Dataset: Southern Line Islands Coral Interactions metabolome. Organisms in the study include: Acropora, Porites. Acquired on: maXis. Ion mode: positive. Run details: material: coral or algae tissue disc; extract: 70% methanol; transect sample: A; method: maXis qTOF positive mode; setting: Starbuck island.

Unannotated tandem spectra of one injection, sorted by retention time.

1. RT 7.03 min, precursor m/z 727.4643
ProductMz | Abund
:-: | :-:
155.179 | 86
242.278 | 79
335.132 | 82
339.299 | 84
373.251 | 81
379.197 | 109
387.927 | 81
404.295 | 91
460.270 | 135
460.301 | 127
461.297 | 107
498.251 | 84
508.791 | 96
727.458 | 1000

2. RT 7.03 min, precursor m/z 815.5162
ProductMz | Abund
:-: | :-:
117.092 | 223
187.125 | 208
308.302 | 218
335.230 | 208
350.118 | 237
354.186 | 218
363.274 | 246
390.295 | 232
403.295 | 232
407.221 | 294
496.121 | 213
565.198 | 213
630.373 | 228
815.510 | 1000

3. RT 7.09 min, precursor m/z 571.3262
ProductMz | Abund
:-: | :-:
185.129 | 48
245.076 | 57
261.925 | 59
270.317 | 65
271.319 | 55
279.155 | 65
291.226 | 125
293.173 | 513
294.172 | 153
301.140 | 1000
301.180 | 56
302.142 | 159
303.145 | 52
316.191 | 68

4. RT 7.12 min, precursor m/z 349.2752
ProductMz | Abund
:-: | :-:
66.090 | 107
109.068 | 136
117.070 | 98
119.086 | 100
123.081 | 331
135.085 | 100
137.140 | 128
148.110 | 181
159.116 | 107
160.122 | 111
179.141 | 1000
180.147 | 186
293.212 | 247
294.217 | 100

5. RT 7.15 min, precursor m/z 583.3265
ProductMz | Abund
:-: | :-:
111.119 | 109
155.010 | 1000
265.130 | 99
267.274 | 123
268.273 | 94
293.173 | 935
294.174 | 203
295.186 | 139
311.260 | 99
312.968 | 102
315.198 | 165
316.196 | 96
341.307 | 206
583.322 | 107

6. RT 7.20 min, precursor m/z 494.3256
ProductMz | Abund
:-: | :-:
104.110 | 335
224.977 | 157
266.172 | 211
279.271 | 195
322.166 | 295
322.309 | 579
323.307 | 273
353.303 | 1000
354.314 | 295
368.322 | 195
447.272 | 178
448.289 | 462
449.288 | 359
492.301 | 184

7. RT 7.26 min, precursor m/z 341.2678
ProductMz | Abund
:-: | :-:
125.098 | 272
133.060 | 290
136.110 | 923
136.933 | 314
150.091 | 290
155.109 | 260
164.098 | 296
181.033 | 302
209.096 | 290
225.088 | 337
236.076 | 296
268.208 | 290
294.912 | 272
341.264 | 1000

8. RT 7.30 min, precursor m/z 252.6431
ProductMz | Abund
:-: | :-:
105.070 | 368
118.921 | 416
121.104 | 392
136.931 | 840
147.088 | 376
148.055 | 472
154.941 | 1000
161.066 | 488
162.947 | 376
173.132 | 528
174.097 | 456
176.960 | 552
180.960 | 384
216.184 | 384

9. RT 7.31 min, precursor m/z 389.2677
ProductMz | Abund
:-: | :-:
136.930 | 858
149.023 | 794
155.003 | 539
162.948 | 489
165.065 | 426
174.949 | 362
196.954 | 362
197.983 | 362
210.965 | 560
251.050 | 369
275.087 | 347
371.252 | 468
386.296 | 575
387.293 | 1000

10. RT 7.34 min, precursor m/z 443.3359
ProductMz | Abund
:-: | :-:
123.081 | 31
123.118 | 27
165.087 | 345
166.087 | 36
167.101 | 45
181.119 | 83
195.103 | 26
203.076 | 27
279.160 | 28
297.201 | 63
331.125 | 26
349.268 | 29
441.253 | 28
443.334 | 1000

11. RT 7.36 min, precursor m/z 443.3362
ProductMz | Abund
:-: | :-:
104.109 | 28
109.101 | 28
123.039 | 27
163.151 | 41
165.089 | 143
181.120 | 75
211.064 | 28
234.116 | 29
236.098 | 30
251.157 | 28
297.202 | 41
305.210 | 31
325.233 | 33
443.334 | 1000

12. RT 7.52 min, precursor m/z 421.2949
ProductMz | Abund
:-: | :-:
169.102 | 207
208.131 | 290
209.113 | 196
218.984 | 283
250.142 | 1000
268.156 | 199
300.127 | 196
309.118 | 254
309.288 | 210
310.170 | 380
333.208 | 207
403.277 | 1000
404.288 | 254
419.273 | 279

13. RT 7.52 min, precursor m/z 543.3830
ProductMz | Abund
:-: | :-:
117.092 | 782
157.100 | 691
175.133 | 939
186.124 | 958
233.175 | 667
263.123 | 461
265.101 | 430
267.196 | 655
302.209 | 582
389.248 | 770
448.292 | 448
451.491 | 563
480.480 | 503
485.300 | 1000

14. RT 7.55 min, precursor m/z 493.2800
ProductMz | Abund
:-: | :-:
150.067 | 266
168.079 | 1000
205.094 | 122
225.075 | 125
226.089 | 101
311.253 | 207
312.274 | 118
321.129 | 158
381.154 | 182
433.260 | 309
434.258 | 101
476.377 | 306
491.317 | 111
493.273 | 462

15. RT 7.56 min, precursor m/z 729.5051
ProductMz | Abund
:-: | :-:
164.115 | 41
362.264 | 63
374.226 | 46
374.305 | 114
376.246 | 1000
376.318 | 71
377.247 | 218
377.312 | 57
378.245 | 44
388.248 | 84
403.281 | 78
451.268 | 42
489.423 | 41
680.489 | 42

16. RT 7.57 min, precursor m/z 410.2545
ProductMz | Abund
:-: | :-:
134.849 | 332
162.105 | 261
162.952 | 315
179.064 | 261
180.100 | 1000
181.099 | 451
183.125 | 299
189.052 | 283
194.118 | 283
196.119 | 326
207.071 | 337
236.163 | 766
237.163 | 266
410.258 | 451

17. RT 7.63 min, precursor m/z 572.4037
ProductMz | Abund
:-: | :-:
117.093 | 703
157.105 | 401
175.136 | 458
186.124 | 1000
215.143 | 448
263.121 | 358
294.175 | 325
302.213 | 467
341.179 | 368
388.245 | 453
389.250 | 401
393.107 | 335
505.325 | 358
506.327 | 401

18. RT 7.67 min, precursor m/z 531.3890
ProductMz | Abund
:-: | :-:
104.106 | 139
124.070 | 89
128.074 | 98
205.052 | 105
248.153 | 89
263.113 | 89
263.154 | 90
286.326 | 94
307.216 | 96
332.183 | 141
423.201 | 105
470.302 | 94
473.306 | 288
531.384 | 1000

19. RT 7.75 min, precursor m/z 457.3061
ProductMz | Abund
:-: | :-:
86.098 | 226
143.077 | 176
181.045 | 195
236.165 | 271
257.119 | 173
263.185 | 189
268.172 | 173
285.160 | 346
293.172 | 1000
294.171 | 223
341.178 | 245
345.181 | 500
397.291 | 198
398.287 | 170

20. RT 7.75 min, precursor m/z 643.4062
ProductMz | Abund
:-: | :-:
220.081 | 313
267.251 | 301
310.175 | 301
341.176 | 1000
342.179 | 440
363.297 | 343
388.239 | 603
436.824 | 313
459.384 | 331
466.295 | 337
565.369 | 416
587.370 | 367
641.481 | 325
643.408 | 440

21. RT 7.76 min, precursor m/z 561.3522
ProductMz | Abund
:-: | :-:
273.179 | 358
307.199 | 844
323.198 | 430
345.217 | 598
367.219 | 967
441.300 | 469
448.269 | 430
449.224 | 503
479.347 | 827
501.324 | 1000
502.337 | 754
503.341 | 374
559.297 | 397
559.389 | 352

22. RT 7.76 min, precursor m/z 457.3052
ProductMz | Abund
:-: | :-:
109.063 | 179
159.123 | 211
193.038 | 182
217.160 | 193
230.078 | 182
236.169 | 239
262.179 | 305
293.171 | 1000
294.178 | 263
296.144 | 189
340.337 | 193
345.175 | 393
397.282 | 498
457.302 | 477

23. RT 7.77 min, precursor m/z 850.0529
ProductMz | Abund
:-: | :-:
207.112 | 151
262.184 | 164
323.212 | 142
324.207 | 159
420.298 | 137
479.282 | 188
481.267 | 137
495.291 | 145
535.357 | 134
561.346 | 237
619.407 | 134
807.996 | 1000
808.996 | 328
809.991 | 137

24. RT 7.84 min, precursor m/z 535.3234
ProductMz | Abund
:-: | :-:
171.117 | 340
190.120 | 569
190.195 | 373
237.104 | 399
251.122 | 346
294.179 | 340
295.186 | 340
322.167 | 654
334.196 | 333
348.890 | 340
405.201 | 340
532.478 | 373
533.364 | 458
535.320 | 1000

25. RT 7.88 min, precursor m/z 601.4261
ProductMz | Abund
:-: | :-:
117.092 | 536
157.103 | 492
175.135 | 552
186.124 | 584
215.147 | 519
233.173 | 825
235.152 | 465
279.094 | 639
297.094 | 754
331.210 | 612
389.252 | 672
429.285 | 524
447.294 | 1000
563.380 | 470

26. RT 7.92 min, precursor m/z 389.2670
ProductMz | Abund
:-: | :-:
141.056 | 412
146.076 | 263
149.024 | 1000
150.030 | 320
151.014 | 309
154.053 | 247
165.078 | 309
196.125 | 387
204.967 | 294
243.057 | 278
250.196 | 263
323.241 | 268
351.219 | 340
387.203 | 258

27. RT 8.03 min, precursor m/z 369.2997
ProductMz | Abund
:-: | :-:
56.049 | 123
109.098 | 126
121.102 | 131
129.068 | 134
165.023 | 136
166.026 | 126
185.072 | 129
189.008 | 126
201.166 | 139
219.076 | 141
228.234 | 134
281.192 | 234
327.214 | 334
369.296 | 1000

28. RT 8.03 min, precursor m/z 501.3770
ProductMz | Abund
:-: | :-:
133.071 | 34
137.063 | 45
165.088 | 77
179.071 | 78
197.082 | 100
219.176 | 59
223.056 | 41
236.129 | 116
321.242 | 43
325.237 | 45
391.201 | 33
392.208 | 67
444.304 | 34
501.376 | 1000

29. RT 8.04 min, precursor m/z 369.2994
ProductMz | Abund
:-: | :-:
111.082 | 252
115.990 | 173
154.070 | 179
182.025 | 152
187.029 | 155
209.105 | 152
239.166 | 161
299.183 | 158
321.162 | 201
322.215 | 167
327.216 | 170
345.233 | 246
361.201 | 195
369.295 | 1000

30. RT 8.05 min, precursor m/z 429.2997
ProductMz | Abund
:-: | :-:
107.090 | 428
149.013 | 454
159.123 | 386
177.087 | 1000
195.102 | 773
205.081 | 386
232.142 | 420
241.158 | 403
294.171 | 479
328.230 | 403
339.295 | 647
353.302 | 428
427.247 | 462
427.298 | 739

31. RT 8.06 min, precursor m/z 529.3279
ProductMz | Abund
:-: | :-:
119.086 | 208
228.230 | 1000
334.125 | 705
335.133 | 426
358.238 | 168
386.229 | 228
387.235 | 176
402.259 | 190
418.252 | 374
419.257 | 206
446.248 | 259
485.334 | 184
527.340 | 176
529.326 | 202

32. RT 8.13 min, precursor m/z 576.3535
ProductMz | Abund
:-: | :-:
237.108 | 625
248.126 | 431
256.093 | 331
266.139 | 762
267.142 | 210
293.174 | 653
308.146 | 204
323.143 | 213
325.212 | 238
404.212 | 230
421.249 | 291
464.235 | 190
573.346 | 216
576.350 | 1000

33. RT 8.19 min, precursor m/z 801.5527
ProductMz | Abund
:-: | :-:
403.282 | 233
404.281 | 42
418.292 | 55
419.298 | 25
421.256 | 1000
422.258 | 323
423.264 | 89
424.282 | 31

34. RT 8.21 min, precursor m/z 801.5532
ProductMz | Abund
:-: | :-:
403.281 | 226
404.286 | 71
418.292 | 32
421.256 | 1000
422.258 | 260
423.266 | 75

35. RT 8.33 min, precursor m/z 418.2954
ProductMz | Abund
:-: | :-:
153.054 | 158
165.093 | 66
171.063 | 96
188.104 | 72
206.128 | 58
304.081 | 60
304.156 | 273
305.153 | 74
306.166 | 332
306.812 | 64
307.169 | 93
309.136 | 66
416.286 | 82
418.292 | 1000

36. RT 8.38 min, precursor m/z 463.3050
ProductMz | Abund
:-: | :-:
151.149 | 172
166.090 | 154
265.106 | 163
285.241 | 157
333.172 | 172
351.178 | 950
352.174 | 188
386.060 | 185
405.440 | 160
413.305 | 157
453.232 | 266
461.355 | 182
461.686 | 169
463.302 | 1000

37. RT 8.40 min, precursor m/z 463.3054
ProductMz | Abund
:-: | :-:
121.034 | 107
181.049 | 120
239.054 | 127
289.164 | 144
351.179 | 336
373.324 | 95
389.277 | 125
404.183 | 132
435.220 | 100
443.349 | 162
460.315 | 132
461.319 | 188
461.354 | 179
463.303 | 1000

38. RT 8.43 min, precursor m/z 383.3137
ProductMz | Abund
:-: | :-:
109.061 | 117
109.104 | 97
131.086 | 144
193.093 | 131
228.216 | 112
234.123 | 104
238.197 | 100
245.041 | 97
295.192 | 284
313.202 | 447
317.236 | 104
323.144 | 108
331.212 | 222
383.312 | 1000

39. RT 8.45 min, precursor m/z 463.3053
ProductMz | Abund
:-: | :-:
109.097 | 70
149.913 | 63
191.109 | 83
207.065 | 75
221.047 | 64
232.136 | 123
233.171 | 58
237.143 | 64
239.054 | 70
333.164 | 73
351.178 | 550
352.181 | 95
461.319 | 112
463.301 | 1000

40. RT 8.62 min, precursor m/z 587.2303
ProductMz | Abund
:-: | :-:
207.061 | 136
217.118 | 136
246.139 | 151
281.139 | 183
298.127 | 153
317.194 | 174
332.174 | 162
334.224 | 177
337.205 | 146
513.382 | 141
544.250 | 155
585.386 | 141
585.471 | 151
587.228 | 1000

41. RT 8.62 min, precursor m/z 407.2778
ProductMz | Abund
:-: | :-:
97.074 | 235
112.999 | 369
119.086 | 246
133.101 | 219
157.069 | 219
164.105 | 215
183.026 | 1000
235.126 | 204
295.151 | 766
321.214 | 269
339.218 | 446
358.230 | 219
405.251 | 323
405.332 | 223

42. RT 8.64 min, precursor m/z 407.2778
ProductMz | Abund
:-: | :-:
104.111 | 360
157.061 | 338
163.016 | 360
167.105 | 345
183.024 | 489
184.052 | 374
229.191 | 324
238.163 | 388
267.124 | 338
295.150 | 1000
298.350 | 317
314.872 | 367
339.223 | 511
407.272 | 439

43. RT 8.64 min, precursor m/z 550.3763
ProductMz | Abund
:-: | :-:
215.092 | 607
258.148 | 344
277.159 | 397
304.159 | 493
322.166 | 1000
323.171 | 426
360.215 | 368
378.226 | 966
489.320 | 383
490.319 | 373
492.347 | 340
547.376 | 885
548.373 | 426
550.369 | 512

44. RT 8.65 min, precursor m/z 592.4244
ProductMz | Abund
:-: | :-:
190.119 | 370
245.115 | 417
263.120 | 417
285.295 | 359
286.143 | 1000
310.311 | 359
322.165 | 891
324.172 | 396
350.161 | 646
368.163 | 349
480.290 | 594
589.236 | 464
589.473 | 422
590.420 | 339

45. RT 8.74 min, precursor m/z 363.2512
ProductMz | Abund
:-: | :-:
90.980 | 273
112.043 | 255
118.919 | 248
123.088 | 286
149.024 | 1000
177.086 | 261
183.076 | 335
212.062 | 242
219.854 | 379
223.092 | 273
250.070 | 242
257.103 | 242
301.141 | 248
361.213 | 267

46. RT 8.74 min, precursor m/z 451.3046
ProductMz | Abund
:-: | :-:
121.099 | 215
125.105 | 220
151.071 | 351
157.109 | 220
163.145 | 224
167.071 | 220
247.214 | 229
266.877 | 266
337.163 | 215
339.162 | 229
393.261 | 215
404.247 | 215
449.281 | 229
451.299 | 1000

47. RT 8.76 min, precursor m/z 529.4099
ProductMz | Abund
:-: | :-:
169.970 | 106
179.069 | 211
185.081 | 487
193.051 | 190
195.062 | 208
207.098 | 142
211.061 | 114
225.074 | 441
360.197 | 131
419.248 | 108
433.312 | 123
453.230 | 90
500.319 | 95
529.407 | 1000

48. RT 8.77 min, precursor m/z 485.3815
ProductMz | Abund
:-: | :-:
119.088 | 40
171.007 | 39
179.075 | 40
186.852 | 42
225.076 | 64
226.254 | 62
254.281 | 73
309.138 | 44
321.194 | 38
389.293 | 39
453.317 | 42
482.531 | 107
483.533 | 197
485.381 | 1000

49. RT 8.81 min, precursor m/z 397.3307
ProductMz | Abund
:-: | :-:
109.107 | 137
111.041 | 140
111.118 | 137
121.104 | 196
137.108 | 140
139.077 | 146
151.151 | 218
163.008 | 137
215.181 | 137
264.111 | 162
328.227 | 255
345.238 | 218
349.129 | 153
397.329 | 1000

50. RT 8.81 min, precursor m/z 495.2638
ProductMz | Abund
:-: | :-:
123.115 | 251
179.142 | 266
185.123 | 292
193.082 | 236
211.077 | 246
224.131 | 296
256.266 | 337
275.170 | 246
381.184 | 322
401.339 | 352
411.349 | 261
435.224 | 246
493.351 | 292
495.259 | 1000

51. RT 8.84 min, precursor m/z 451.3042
ProductMz | Abund
:-: | :-:
123.038 | 281
123.118 | 281
193.107 | 356
205.195 | 337
221.110 | 300
237.148 | 331
264.085 | 294
286.210 | 294
327.099 | 312
333.211 | 300
337.161 | 875
408.230 | 337
421.474 | 281
449.291 | 1000

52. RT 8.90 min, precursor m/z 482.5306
ProductMz | Abund
:-: | :-:
104.107 | 55
165.089 | 66
179.064 | 50
180.099 | 73
223.184 | 59
225.080 | 73
226.256 | 68
236.160 | 83
254.283 | 152
286.315 | 52
458.357 | 53
464.517 | 148
480.523 | 99
482.529 | 1000

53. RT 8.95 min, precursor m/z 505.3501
ProductMz | Abund
:-: | :-:
220.155 | 85
247.248 | 76
348.251 | 120
391.212 | 218
393.224 | 385
394.228 | 217
401.346 | 83
465.329 | 98
485.400 | 100
502.909 | 86
503.330 | 312
503.409 | 157
503.820 | 83
505.349 | 1000

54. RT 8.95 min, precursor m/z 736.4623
ProductMz | Abund
:-: | :-:
108.086 | 403
365.184 | 279
429.290 | 279
463.302 | 794
464.304 | 318
474.378 | 283
482.309 | 373
594.433 | 1000
595.434 | 369
654.453 | 425
676.433 | 476
733.477 | 416
734.420 | 403
736.461 | 781

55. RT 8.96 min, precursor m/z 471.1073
ProductMz | Abund
:-: | :-:
116.053 | 531
117.057 | 178
133.066 | 229
147.037 | 190
148.052 | 190
153.054 | 225
172.115 | 1000
208.074 | 190
223.169 | 182
265.133 | 178
295.083 | 186
298.230 | 182
469.362 | 264
471.103 | 275

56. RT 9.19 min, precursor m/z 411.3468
ProductMz | Abund
:-: | :-:
108.093 | 93
119.086 | 115
121.106 | 102
125.145 | 82
135.118 | 156
169.027 | 116
179.083 | 93
189.092 | 166
267.176 | 84
279.169 | 102
304.213 | 82
322.132 | 85
323.241 | 85
411.344 | 1000

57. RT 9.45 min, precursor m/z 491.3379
ProductMz | Abund
:-: | :-:
123.041 | 145
179.101 | 165
225.064 | 131
379.212 | 342
380.206 | 186
389.337 | 156
392.350 | 124
423.220 | 127
488.411 | 172
489.306 | 235
489.335 | 172
489.386 | 242
489.430 | 124
491.333 | 1000

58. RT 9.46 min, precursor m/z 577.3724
ProductMz | Abund
:-: | :-:
193.088 | 89
278.142 | 147
349.200 | 86
405.252 | 97
465.244 | 331
466.241 | 145
467.253 | 92
518.381 | 87
535.321 | 122
536.320 | 86
574.409 | 108
575.404 | 86
575.459 | 105
577.373 | 1000

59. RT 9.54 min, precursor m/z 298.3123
ProductMz | Abund
:-: | :-:
96.084 | 130
98.096 | 156
107.087 | 130
121.099 | 122
135.115 | 164
149.130 | 147
167.978 | 142
176.118 | 127
191.063 | 125
191.187 | 145
203.090 | 125
228.108 | 176
238.277 | 156
298.312 | 1000

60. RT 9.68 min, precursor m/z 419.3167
ProductMz | Abund
:-: | :-:
110.070 | 70
123.034 | 66
124.085 | 66
136.119 | 91
149.024 | 1000
150.025 | 70
166.123 | 63
223.089 | 69
238.145 | 78
255.157 | 68
271.162 | 79
333.190 | 65
333.273 | 72
417.349 | 92

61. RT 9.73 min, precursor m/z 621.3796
ProductMz | Abund
:-: | :-:
153.096 | 109
187.149 | 92
192.201 | 85
225.072 | 92
236.064 | 90
307.119 | 116
333.298 | 104
395.281 | 104
508.415 | 109
577.446 | 121
618.393 | 90
619.408 | 160
619.500 | 126
621.377 | 1000

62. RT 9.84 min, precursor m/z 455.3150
ProductMz | Abund
:-: | :-:
92.057 | 193
157.046 | 219
165.122 | 215
193.193 | 215
200.236 | 189
226.245 | 219
348.311 | 197
389.254 | 197
443.857 | 193
452.520 | 1000
452.787 | 197
453.518 | 623
453.792 | 202
455.314 | 421

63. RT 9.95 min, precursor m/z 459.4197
ProductMz | Abund
:-: | :-:
120.967 | 272
123.050 | 135
181.116 | 130
219.149 | 122
229.098 | 119
233.149 | 119
373.323 | 137
373.336 | 119
389.253 | 137
415.188 | 132
417.292 | 119
442.349 | 130
457.396 | 153
459.415 | 1000

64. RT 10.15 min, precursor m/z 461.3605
ProductMz | Abund
:-: | :-:
135.000 | 69
191.019 | 105
283.141 | 73
337.164 | 105
401.183 | 78
401.300 | 84
402.344 | 85
403.275 | 94
419.242 | 83
458.468 | 136
459.281 | 76
459.346 | 168
459.418 | 158
461.360 | 1000

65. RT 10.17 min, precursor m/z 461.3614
ProductMz | Abund
:-: | :-:
133.982 | 159
149.023 | 142
159.118 | 142
209.076 | 142
221.128 | 176
243.134 | 176
286.062 | 147
371.231 | 142
401.223 | 195
459.234 | 142
459.345 | 190
459.418 | 394
459.469 | 161
461.364 | 1000

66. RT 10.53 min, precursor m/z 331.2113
ProductMz | Abund
:-: | :-:
51.923 | 230
95.084 | 187
119.095 | 249
121.099 | 230
157.108 | 206
177.125 | 163
179.056 | 230
222.008 | 206
231.093 | 196
273.176 | 215
275.173 | 249
301.186 | 182
304.209 | 148
331.207 | 1000

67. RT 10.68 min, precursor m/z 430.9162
ProductMz | Abund
:-: | :-:
121.104 | 167
158.964 | 760
226.950 | 1000
255.118 | 153
265.091 | 177
295.148 | 150
311.814 | 197
345.001 | 153
371.292 | 220
372.006 | 160
429.252 | 383
429.262 | 290
429.309 | 327
429.369 | 227

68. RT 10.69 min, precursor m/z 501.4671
ProductMz | Abund
:-: | :-:
109.117 | 293
123.085 | 389
158.961 | 809
226.953 | 431
261.140 | 305
333.160 | 293
457.290 | 293
491.976 | 311
498.569 | 719
499.331 | 377
499.366 | 407
499.442 | 335
499.585 | 335
501.461 | 1000

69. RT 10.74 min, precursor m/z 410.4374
ProductMz | Abund
:-: | :-:
121.103 | 196
133.105 | 221
142.164 | 213
158.154 | 1000
193.088 | 192
221.122 | 217
235.129 | 175
277.134 | 183
285.154 | 179
289.777 | 262
323.130 | 175
344.218 | 183
408.246 | 312
410.438 | 513

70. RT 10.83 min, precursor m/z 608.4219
ProductMz | Abund
:-: | :-:
161.136 | 50
179.184 | 62
197.152 | 49
282.137 | 56
282.317 | 57
284.300 | 54
286.301 | 59
338.181 | 57
394.387 | 49
492.554 | 54
552.478 | 77
605.391 | 51
606.397 | 55
608.417 | 1000

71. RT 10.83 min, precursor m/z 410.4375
ProductMz | Abund
:-: | :-:
109.099 | 116
121.064 | 122
123.118 | 156
156.137 | 173
157.138 | 150
158.152 | 602
163.105 | 163
168.042 | 126
186.187 | 167
191.173 | 187
247.884 | 126
296.332 | 126
408.419 | 330
410.435 | 1000

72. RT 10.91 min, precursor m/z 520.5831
ProductMz | Abund
:-: | :-:
126.035 | 49
141.015 | 45
253.180 | 45
270.317 | 46
278.177 | 65
298.316 | 44
363.248 | 44
415.277 | 51
517.428 | 56
518.418 | 51
518.465 | 61
518.559 | 72
518.612 | 51
520.580 | 1000

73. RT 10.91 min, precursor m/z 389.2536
ProductMz | Abund
:-: | :-:
149.027 | 87
160.099 | 79
169.047 | 79
182.124 | 92
229.849 | 88
265.143 | 87
287.152 | 102
329.176 | 74
331.185 | 83
341.192 | 80
371.250 | 72
387.214 | 77
387.241 | 98
389.251 | 1000

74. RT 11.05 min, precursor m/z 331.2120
ProductMz | Abund
:-: | :-:
91.052 | 146
168.081 | 142
193.157 | 75
199.099 | 166
256.204 | 64
261.133 | 85
275.160 | 98
299.131 | 112
305.078 | 149
306.125 | 122
329.172 | 85
329.205 | 149
329.259 | 112
331.209 | 1000

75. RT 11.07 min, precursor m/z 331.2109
ProductMz | Abund
:-: | :-:
48.995 | 160
78.003 | 200
115.053 | 209
123.118 | 156
147.117 | 178
158.950 | 142
216.169 | 129
221.163 | 222
240.263 | 200
261.136 | 142
314.254 | 124
329.196 | 156
331.208 | 1000

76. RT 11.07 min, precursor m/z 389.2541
ProductMz | Abund
:-: | :-:
149.024 | 92
171.176 | 92
193.085 | 73
263.128 | 72
277.111 | 81
277.148 | 73
287.150 | 69
292.691 | 83
329.188 | 101
331.183 | 67
341.189 | 75
387.159 | 69
387.226 | 179
389.251 | 1000

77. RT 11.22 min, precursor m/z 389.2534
ProductMz | Abund
:-: | :-:
123.034 | 56
133.982 | 57
149.023 | 61
151.107 | 62
167.996 | 58
177.176 | 60
193.087 | 64
219.830 | 65
287.154 | 73
320.235 | 78
330.207 | 66
334.280 | 58
387.230 | 109
389.251 | 1000

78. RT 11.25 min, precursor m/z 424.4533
ProductMz | Abund
:-: | :-:
95.088 | 60
107.087 | 54
114.096 | 59
130.160 | 88
137.055 | 51
172.173 | 219
200.200 | 53
218.925 | 53
229.232 | 53
284.296 | 54
296.327 | 92
422.273 | 52
422.435 | 137
424.451 | 1000

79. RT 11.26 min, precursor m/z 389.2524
ProductMz | Abund
:-: | :-:
113.061 | 98
124.076 | 86
126.857 | 94
149.028 | 86
161.052 | 148
165.058 | 84
251.122 | 121
276.116 | 90
307.195 | 107
319.181 | 92
334.000 | 86
339.243 | 119
373.281 | 92
389.251 | 1000

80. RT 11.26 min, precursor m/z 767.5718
ProductMz | Abund
:-: | :-:
226.951 | 322
235.096 | 136
261.078 | 115
279.088 | 1000
280.088 | 124
294.939 | 136
297.094 | 422
307.080 | 112
318.137 | 143
353.158 | 427
410.212 | 122
424.272 | 188
442.288 | 113
480.340 | 115

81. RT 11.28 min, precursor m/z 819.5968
ProductMz | Abund
:-: | :-:
219.146 | 138
377.198 | 141
494.570 | 170
495.323 | 146
508.577 | 255
522.576 | 234
551.372 | 144
809.132 | 130
815.609 | 186
816.602 | 194
816.679 | 144
817.586 | 375
817.682 | 133
819.594 | 1000

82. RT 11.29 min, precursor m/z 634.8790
ProductMz | Abund
:-: | :-:
90.980 | 83
158.970 | 124
224.088 | 81
226.951 | 1000
255.242 | 81
277.144 | 85
368.818 | 86
541.319 | 88
587.541 | 85
613.596 | 83
631.502 | 107
632.453 | 86
632.570 | 90
633.362 | 100

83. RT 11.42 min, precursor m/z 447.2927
ProductMz | Abund
:-: | :-:
149.057 | 74
194.090 | 92
212.106 | 83
219.099 | 80
285.312 | 86
330.188 | 77
341.198 | 79
445.246 | 111
445.259 | 135
445.285 | 83
445.333 | 168
445.353 | 111
445.363 | 128
447.292 | 1000

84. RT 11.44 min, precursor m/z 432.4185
ProductMz | Abund
:-: | :-:
158.963 | 1000
167.104 | 327
172.164 | 340
180.075 | 347
226.954 | 406
239.070 | 333
247.135 | 327
279.152 | 333
307.111 | 333
318.168 | 353
345.280 | 507
347.186 | 360
375.349 | 360
432.415 | 353

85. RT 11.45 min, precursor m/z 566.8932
ProductMz | Abund
:-: | :-:
158.966 | 306
226.952 | 1000
227.960 | 187
237.108 | 160
254.289 | 197
282.319 | 240
283.318 | 201
284.291 | 158
313.330 | 183
324.326 | 140
563.369 | 285
564.378 | 216
564.598 | 129
565.359 | 166

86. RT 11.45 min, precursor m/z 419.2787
ProductMz | Abund
:-: | :-:
133.942 | 370
147.001 | 378
155.077 | 348
158.966 | 355
171.076 | 378
221.057 | 393
279.186 | 348
280.121 | 355
293.049 | 422
305.210 | 422
384.216 | 355
403.258 | 459
417.248 | 430
417.297 | 1000

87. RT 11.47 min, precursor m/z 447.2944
ProductMz | Abund
:-: | :-:
150.128 | 101
178.992 | 157
195.997 | 92
208.211 | 104
245.075 | 107
293.173 | 106
320.328 | 107
359.255 | 130
401.310 | 97
429.314 | 94
445.279 | 291
445.327 | 187
445.360 | 256
447.289 | 1000

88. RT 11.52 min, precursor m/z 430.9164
ProductMz | Abund
:-: | :-:
123.076 | 451
137.105 | 431
158.963 | 627
163.082 | 431
214.166 | 471
233.112 | 431
301.145 | 431
372.294 | 431
373.231 | 784
415.289 | 431
415.347 | 490
428.227 | 519
429.247 | 843
429.258 | 1000

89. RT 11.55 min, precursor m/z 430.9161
ProductMz | Abund
:-: | :-:
116.103 | 188
123.045 | 213
158.965 | 1000
159.965 | 246
161.093 | 217
231.136 | 217
292.160 | 188
303.186 | 184
371.273 | 193
373.244 | 261
385.266 | 213
390.295 | 198
426.293 | 222
429.243 | 266

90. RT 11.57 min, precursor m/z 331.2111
ProductMz | Abund
:-: | :-:
123.125 | 157
270.288 | 174
273.218 | 94
274.180 | 179
276.124 | 128
314.201 | 183
329.201 | 243
331.213 | 1000

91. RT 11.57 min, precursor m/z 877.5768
ProductMz | Abund
:-: | :-:
212.119 | 71
213.110 | 106
214.109 | 59
214.131 | 58
214.253 | 127
215.088 | 97
215.125 | 1000
216.134 | 233
216.925 | 87
217.106 | 339
218.211 | 88
464.916 | 57
523.609 | 67
551.344 | 58
